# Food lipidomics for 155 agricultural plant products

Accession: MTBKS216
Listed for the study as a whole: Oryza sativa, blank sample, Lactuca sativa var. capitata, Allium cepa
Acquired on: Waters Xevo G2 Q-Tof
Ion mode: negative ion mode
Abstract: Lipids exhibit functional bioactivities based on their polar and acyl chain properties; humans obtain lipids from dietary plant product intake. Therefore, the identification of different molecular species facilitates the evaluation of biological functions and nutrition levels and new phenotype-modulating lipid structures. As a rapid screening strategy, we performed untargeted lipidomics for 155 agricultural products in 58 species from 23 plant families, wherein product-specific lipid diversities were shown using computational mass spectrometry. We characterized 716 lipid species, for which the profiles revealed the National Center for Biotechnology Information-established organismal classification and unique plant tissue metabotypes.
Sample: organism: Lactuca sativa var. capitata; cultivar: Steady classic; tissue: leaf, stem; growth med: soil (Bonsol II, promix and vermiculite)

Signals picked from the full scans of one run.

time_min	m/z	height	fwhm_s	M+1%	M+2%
10.31	793.431	1.8e2	2	-	-
10.31	729.417	1.8e2	3	-	-
10.31	125.036	1.7e2	1	-	-
10.31	951.494	2.0e2	2	-	-
10.33	758.465	1.9e2	1	-	-
10.33	106.041	1.8e2	3	-	-
10.33	137.030	2.1e2	2	-	-
10.33	146.966	2.1e2	3	-	-
10.34	124.052	2.2e2	1	-	-
10.34	780.444	1.7e2	5	-	-
10.35	734.461	2.0e2	2	-	-
10.35	757.460	1.7e2	2	-	-
10.35	320.722	5.7e2	1	-	-
10.36	937.531	3.6e2	4	-	-
10.36	187.946	2.1e2	2	-	-
10.37	696.476	5.2e2	2	-	-
10.37	769.439	2.0e2	2	-	-
10.37	939.551	1.9e2	2	-	-
10.38	938.532	2.4e2	2	-	-
10.38	137.020	2.6e2	1	-	-
10.39	694.459	4.7e2	4	-	-
10.39	951.517	2.4e2	2	-	-
10.39	137.037	1.5e2	1	-	-
10.40	123.054	2.3e2	1	-	-
10.40	139.013	1.9e2	2	-	-
10.40	699.498	1.6e2	4	-	-
10.40	197.808	3.3e2	2	-	-
10.40	734.455	2.6e2	2	-	-
10.40	673.486	2.4e2	3	-	-
10.40	139.006	2.3e2	3	-	-
10.40	146.968	1.7e2	3	-	-
10.40	727.404	1.6e2	3	-	-
10.41	124.053	2.1e2	2	-	-
10.41	672.472	6.9e2	7	-	-
10.41	110.042	1.9e2	2	-	-
10.42	110.035	3.0e2	2	-	-
10.42	698.495	1.8e2	3	-	-
10.43	180.838	6.8e2	2	-	-
10.43	127.049	1.7e2	4	-	-
10.43	142.883	2.7e2	2	-	-
10.43	195.808	2.0e2	3	-	-
10.43	120.058	1.8e2	2	-	-
10.44	937.528	3.3e2	2	-	-
10.45	754.418	2.3e2	2	-	-
10.45	696.467	7.1e2	5	-	-
10.45	137.007	2.8e2	1	-	-
10.46	670.449	5.2e2	1	-	-
10.46	691.436	2.7e2	7	-	-
10.46	778.449	1.7e2	2	-	-
10.46	756.454	1.9e2	3	-	-
10.47	938.547	4.8e2	1	-	-
10.48	791.417	1.9e2	4	-	-
10.48	697.481	5.6e2	1	-	-
10.48	937.533	3.4e2	2	-	-
10.48	124.050	2.4e2	1	-	-
10.48	144.882	4.2e2	3	-	-
10.48	697.468	3.1e2	4	-	-
10.48	322.712	3.0e2	4	-	-
10.48	195.814	2.6e2	2	-	-
10.48	110.042	2.0e2	1	-	-
10.49	694.450	3.4e2	2	-	-
10.49	939.540	2.3e2	1	-	-
10.49	148.053	2.0e2	1	-	-
10.49	197.809	3.9e2	2	-	-
10.49	142.881	3.6e2	2	-	-
10.49	769.430	2.4e2	1	-	-
10.49	123.055	2.3e2	2	-	-
10.50	673.472	2.8e2	3	-	-
10.51	231.933	3.3e2	2	-	-
10.51	219.840	1.6e2	2	-	-
10.51	754.428	2.1e2	1	-	-
10.52	226.899	1.6e2	4	-	-
10.52	937.539	3.6e2	2	-	-
10.53	697.483	3.0e2	1	-	-
10.53	758.457	2.6e2	1	-	-
10.53	769.438	3.4e2	1	-	-
10.53	691.427	2.2e2	6	-	-
10.54	142.879	3.3e2	1	-	-
10.54	791.425	2.9e2	3	-	-
10.54	106.043	1.9e2	3	-	-
10.54	110.038	1.5e2	3	-	-
10.55	320.720	2.4e2	5	-	-
10.55	123.057	2.0e2	2	-	-
10.55	697.487	3.7e2	1	-	-
10.55	951.527	1.7e2	3	-	-
10.56	197.806	3.2e2	1	-	-
10.56	138.019	2.2e2	1	-	-
10.56	757.450	1.7e2	1	-	-
10.56	148.052	1.7e2	2	-	-
10.57	755.439	2.8e2	3	-	-
10.57	195.815	1.7e2	2	-	-
10.58	139.006	2.4e2	2	-	-
10.58	106.040	2.0e2	1	-	-
10.58	146.968	2.2e2	4	-	-
10.59	937.528	3.1e2	2	-	-
10.60	791.417	2.5e2	2	-	-
10.60	144.882	4.5e2	3	-	-
10.60	670.450	2.8e2	4	-	-
10.61	197.811	3.1e2	2	-	-
10.62	734.460	2.5e2	4	-	-
